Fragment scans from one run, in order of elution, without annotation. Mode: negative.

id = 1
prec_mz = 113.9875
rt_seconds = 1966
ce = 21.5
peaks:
113.9877(22)
97.9297(6)
69.9976(85)
68.9942(100)
59.0487(5)
57.0330(5)

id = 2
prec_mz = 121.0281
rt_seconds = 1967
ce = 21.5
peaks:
121.0281(100)
114.5586(3)
109.8468(2)
97.2674(2)
81.7965(2)
70.3544(10)
70.3500(15)

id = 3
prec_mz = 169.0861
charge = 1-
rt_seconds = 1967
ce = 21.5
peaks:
169.0858(33)
125.0958(100)
71.0485(9)

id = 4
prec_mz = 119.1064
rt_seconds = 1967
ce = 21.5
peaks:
101.9225(33)
100.9246(100)
61.9866(24)

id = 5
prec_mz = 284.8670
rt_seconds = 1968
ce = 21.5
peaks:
252.8770(100)
158.8892(11)
112.9841(10)
70.9285(9)

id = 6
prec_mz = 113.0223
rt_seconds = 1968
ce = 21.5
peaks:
68.9942(100)

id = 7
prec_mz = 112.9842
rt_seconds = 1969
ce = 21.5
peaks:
112.9841(10)
68.9942(100)

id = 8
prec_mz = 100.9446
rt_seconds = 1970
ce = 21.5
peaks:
100.9445(100)
93.8632(3)

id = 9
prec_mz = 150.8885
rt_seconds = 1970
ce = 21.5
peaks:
150.8884(36)
130.0618(5)
128.1181(5)
118.8983(100)
107.0489(7)
93.0329(5)

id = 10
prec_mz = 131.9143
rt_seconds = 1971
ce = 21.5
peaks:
115.9193(100)
100.9323(6)
99.9241(12)
71.0509(12)

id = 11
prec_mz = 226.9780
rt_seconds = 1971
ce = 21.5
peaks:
112.9842(100)
68.9942(8)

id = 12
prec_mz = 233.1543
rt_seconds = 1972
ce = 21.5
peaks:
233.1543(100)
201.9402(18)
201.8786(2)
200.9393(19)
188.9418(5)
159.8927(5)
158.8927(2)
158.8837(2)
157.8848(4)
138.9988(30)
137.0030(2)
114.1013(1)
112.9843(10)
101.0088(1)
83.0486(3)

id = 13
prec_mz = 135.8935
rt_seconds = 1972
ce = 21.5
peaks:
135.8934(100)
74.0279(4)
72.1067(3)

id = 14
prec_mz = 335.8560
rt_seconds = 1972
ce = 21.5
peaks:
303.1253(5)
245.8241(100)
244.8172(10)
101.2750(4)
71.1255(6)
71.1212(16)

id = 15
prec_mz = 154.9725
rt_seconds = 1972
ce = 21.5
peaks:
112.9842(100)
111.0801(4)
69.0949(24)
69.0907(25)
68.9942(18)
60.9856(26)
58.9899(12)

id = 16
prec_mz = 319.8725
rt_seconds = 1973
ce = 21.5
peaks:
319.8729(59)
312.2773(8)
306.9290(7)
261.7756(9)
243.8091(36)
225.8855(93)
225.7985(85)
185.0163(6)
170.0230(7)
160.8413(100)
52.9417(7)

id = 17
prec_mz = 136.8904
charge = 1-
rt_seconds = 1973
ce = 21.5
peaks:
136.8905(100)
123.9831(1)
93.0442(4)
93.0329(6)
93.0271(1)
70.8934(7)

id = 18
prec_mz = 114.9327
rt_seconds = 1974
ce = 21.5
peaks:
114.9327(100)
99.9243(31)
97.9298(9)
70.9137(7)
70.9097(4)
68.9942(34)

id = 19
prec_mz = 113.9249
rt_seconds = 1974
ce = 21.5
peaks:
113.9248(52)
97.9298(6)
69.9976(89)
68.9942(100)
59.0486(4)
57.0330(5)

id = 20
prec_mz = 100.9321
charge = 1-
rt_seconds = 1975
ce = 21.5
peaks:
100.9445(38)
100.9320(100)
100.9244(52)
99.9243(31)

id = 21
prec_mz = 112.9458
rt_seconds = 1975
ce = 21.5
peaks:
68.9942(100)

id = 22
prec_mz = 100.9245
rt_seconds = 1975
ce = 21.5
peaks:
100.9243(100)
64.0605(2)

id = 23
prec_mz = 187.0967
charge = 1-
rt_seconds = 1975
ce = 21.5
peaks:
187.0968(100)
167.9672(3)
159.8928(24)
158.8916(17)
143.8975(17)
142.8971(11)
125.0958(40)
118.9639(3)
115.9196(6)
94.1009(3)
81.0992(2)
66.9228(3)

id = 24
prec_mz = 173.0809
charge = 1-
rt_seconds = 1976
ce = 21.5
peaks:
173.0810(100)
112.9843(15)
111.0801(71)
105.8576(6)
80.0438(7)

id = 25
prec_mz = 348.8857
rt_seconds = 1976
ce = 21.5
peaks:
212.9102(100)
70.1504(36)
53.1630(4)

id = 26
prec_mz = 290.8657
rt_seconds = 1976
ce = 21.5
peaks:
258.8757(100)
164.8878(10)

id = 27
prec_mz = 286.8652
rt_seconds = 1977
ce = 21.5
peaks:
254.8754(100)
160.8874(13)
112.9844(8)

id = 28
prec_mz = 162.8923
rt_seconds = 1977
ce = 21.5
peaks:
162.8925(100)
157.9085(3)
118.9910(8)
101.9229(7)

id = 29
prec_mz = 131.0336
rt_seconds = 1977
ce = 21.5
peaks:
131.0335(28)
113.9246(100)
99.9244(53)
87.0437(64)
85.0645(25)

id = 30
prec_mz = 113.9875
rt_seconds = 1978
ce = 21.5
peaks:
113.9877(17)
97.9300(9)
70.0097(16)
69.9975(90)
68.9942(100)
59.0485(6)

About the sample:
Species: Solanum lycopersicum
Acquired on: Thermo Q Exactive Plus Orbitrap
Preparation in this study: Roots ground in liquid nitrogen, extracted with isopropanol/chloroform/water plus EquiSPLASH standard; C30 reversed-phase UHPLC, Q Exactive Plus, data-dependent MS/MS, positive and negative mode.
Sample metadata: material: roots; extract: isopropanol/chloroform/methanol lipid extraction; strain: Moneymaker; method: C30 reversed phase, negative mode; treatment: hypoxia (48 h waterlogging)
Project: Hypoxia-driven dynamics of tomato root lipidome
